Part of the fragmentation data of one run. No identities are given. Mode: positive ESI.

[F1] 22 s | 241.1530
strong (>30%): 241.1530
medium (5-30%): 147.9880 152.9477 160.9716 161.0262 164.0693 171.9916 220.0447 223.0574
weak (<5%): 113.9593 138.9158 145.0472 154.9497 163.0110 185.9681 189.0154 189.0511 196.0934 199.0261 204.9583 218.9727 222.0600

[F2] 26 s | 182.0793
strong (>30%): 123.0436 136.0757 159.9669 165.0527 182.0789
medium (5-30%): 84.9598 113.9597 118.0627 119.0456 137.0791 139.9610 141.9585 147.0434 166.0509 170.0524 173.0530 177.9774 178.0361
weak (<5%): 98.9840 109.0259 135.0681 148.0075

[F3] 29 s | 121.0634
strong (>30%): 121.0629
medium (5-30%): 86.0956 93.0675 94.0712 103.0177 103.0533
weak (<5%): 84.9571 96.9874

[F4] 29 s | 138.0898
strong (>30%): 121.0634 138.0878
medium (5-30%): 116.0065 122.0694

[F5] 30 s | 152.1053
strong (>30%): 121.0629 152.1067
weak (<5%): 95.0525 122.0381 122.0661 128.0168

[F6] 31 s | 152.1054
strong (>30%): 121.0632 152.1044
medium (5-30%): 122.0675
weak (<5%): 86.9918 93.0669 128.0157 135.0276

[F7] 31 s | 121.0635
strong (>30%): 121.0625
medium (5-30%): 93.0681
weak (<5%): 77.0327 78.9809 91.0560 103.0563

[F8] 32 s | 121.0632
strong (>30%): 121.0628
medium (5-30%): 78.9786 96.9920 103.0538 105.0433
weak (<5%): 93.0688

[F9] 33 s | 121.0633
strong (>30%): 121.0636
medium (5-30%): 96.9953
weak (<5%): 91.0510 93.0698

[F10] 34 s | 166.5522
strong (>30%): 84.9576 143.9958 155.0466 162.0038 164.0485
medium (5-30%): 84.0424 102.9714 125.9842 130.8312 131.0337 154.9583 155.1470 156.9716 159.0830 163.0409

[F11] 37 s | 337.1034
strong (>30%): 267.0607 337.1003
medium (5-30%): 130.9908 137.0599 172.0933 178.9867 182.0257 185.9540 189.0316 195.0601 198.1043 230.0118 252.0410 268.8783 275.0614 296.8536 304.9895 308.9126 309.0844 311.0921 312.9627 332.2134

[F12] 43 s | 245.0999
strong (>30%): 245.1005
medium (5-30%): 120.9788 131.0365 147.0197 147.9410 148.0171 168.0282 168.9610 169.1064 177.0033 185.0598 187.0401 195.0378 198.0516 203.0435 213.0558 219.0262 223.0135 230.9267 234.9491 235.0032 239.9134

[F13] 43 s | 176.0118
strong (>30%): 116.9782 156.9606 157.0166 157.9652 158.0007 160.0757 176.0109
medium (5-30%): 141.0643 166.9809 173.9578

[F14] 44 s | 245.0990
strong (>30%): 245.1026
medium (5-30%): 131.0587 142.0332 144.0641 159.0440 176.9785 188.0627 189.0444 197.9952 201.0357 203.1250 217.0776 222.9346 229.0557 229.0867 242.0911
weak (<5%): 129.0615 131.0441 199.0362 200.9409 201.9951 224.0249

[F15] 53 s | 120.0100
strong (>30%): 120.0096
medium (5-30%): 96.9891

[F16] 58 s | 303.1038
strong (>30%): 259.0913 303.1045
medium (5-30%): 100.0497 116.0706 139.1002 199.1676 202.0466 204.1063 229.0396 230.0859 242.0677 255.0633 258.0745 262.2361 263.9066 266.8972 276.0330 284.9023 285.1765 285.9549 296.0426 301.1208

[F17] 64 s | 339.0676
strong (>30%): 337.1046 339.0656
medium (5-30%): 85.0271 123.0792 157.0459 190.9687 221.0319 222.9316 234.9990 296.8706 337.0305
weak (<5%): 109.0291 141.0488 162.0709 219.0141 261.1863 263.0591 295.9252 296.0618 314.9257 320.9369 333.8577

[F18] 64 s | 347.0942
strong (>30%): 347.0901
medium (5-30%): 81.0296 85.0256 121.0277 148.9914 149.0643 171.0604 213.9199 231.0457 243.0601 243.1725 247.1723 255.9463 261.0902 270.9796 285.1280 289.8012 303.0449 303.1008 303.2604 311.9505 345.2442

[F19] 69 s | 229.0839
strong (>30%): 229.0832
medium (5-30%): 175.0366
weak (<5%): 105.0280 115.0546 116.9852 119.0306 142.0880 163.0358 183.8479 185.0535 186.0713 187.0296 187.0849 188.0774 189.0516 199.0397 201.0549 211.0749 212.0765 213.0551 214.0600 225.0347

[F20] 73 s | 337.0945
strong (>30%): 337.0916
medium (5-30%): 109.0299 122.0214 127.0368 145.0499 167.0675 231.0519
weak (<5%): 91.0769 105.0177 119.0518 137.0546 141.1072 147.0433 155.0701 185.0816 188.0431 203.0659 249.0645 273.1264 276.9091 331.2041 335.1960

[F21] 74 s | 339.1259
strong (>30%): 337.0939
medium (5-30%): 85.0288 127.0385 145.0484 210.9273 249.0627 303.1155 337.0565
weak (<5%): 86.0676 92.0548 109.0256 133.0187 133.0979 147.0199 157.0823 158.9958 199.0967 270.9806 277.9531 291.9574 321.1112 327.1831

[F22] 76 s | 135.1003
strong (>30%): 135.0993
medium (5-30%): 89.0568 124.9889
weak (<5%): 106.9910 114.0913 117.0889

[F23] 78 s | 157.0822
strong (>30%): 157.0805
medium (5-30%): 84.0323 106.9909 124.9841 125.0032 133.9441 141.0872
weak (<5%): 107.1347 133.9761

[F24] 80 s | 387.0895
strong (>30%): 145.0281 177.0535 387.0866
medium (5-30%): 146.0336 149.0645 165.0458 169.1230 170.1245 178.0585 194.0724 229.0273 234.2922 243.1628 245.0594 264.9757 309.1146 311.0329 339.0227 369.1200 383.2094 385.1414
weak (<5%): 117.0339

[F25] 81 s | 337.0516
strong (>30%): 176.0686 337.0533
medium (5-30%): 85.0248 122.0307 158.0609 233.0785 234.9874 258.8896 306.0885
weak (<5%): 105.0315 106.0367 130.0659 139.1090 157.0582 187.0130 203.0697 231.0464 236.9869 278.0533 309.1107 327.0807 329.0745

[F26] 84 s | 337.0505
strong (>30%): 337.0496
medium (5-30%): 105.0343 118.0409 158.0596 160.1061 165.0544 177.0476 178.0477 187.1561 193.0401 213.1276 231.0377 237.0294 240.0228 248.9946 278.9652 290.0519 317.0527 326.0955 335.0013 335.0589 335.1494

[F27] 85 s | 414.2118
strong (>30%): 121.0637 136.0603 152.1044 412.0854
medium (5-30%): 121.0972 127.0237 145.0482 164.0380 173.0192 174.0762 174.9664 177.0244 177.0500 227.0865 228.0198 232.0552 234.0227 275.0117 302.1009 313.9299 337.0706 396.0984

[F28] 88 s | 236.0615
strong (>30%): 236.0603
medium (5-30%): 119.0746 121.0633 126.8751 131.9718 146.9697 156.0215 162.0389 168.9704 171.0017 175.0766 176.0631 176.9989 177.1261 192.9365 193.0448 195.0360 204.0804 212.9433 213.0758 220.1332 231.1037

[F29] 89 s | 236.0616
strong (>30%): 213.9171 236.0633
medium (5-30%): 92.0535 121.0615 139.0865 146.1052 147.1142 157.0309 170.0448 170.9933 175.0744 176.0439 177.0021 179.0504 193.0166 195.9172 201.0029 208.0577 212.9588 219.0154 222.0576 229.9864

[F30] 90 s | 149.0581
strong (>30%): 149.0571
medium (5-30%): 89.0363 103.0526 117.0320 121.1011 130.0061 130.0886 146.0484

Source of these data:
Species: Citrus sinensis
Instrument: maXis 4G
Preparation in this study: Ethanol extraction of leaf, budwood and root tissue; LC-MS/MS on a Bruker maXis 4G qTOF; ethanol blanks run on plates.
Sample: disease rating: 3; genotype: rootstock Sour Orange; health: Sick; extract: ethanol; material: Leaf; strain: Parson Brown scion; setting: orchard grove
Project: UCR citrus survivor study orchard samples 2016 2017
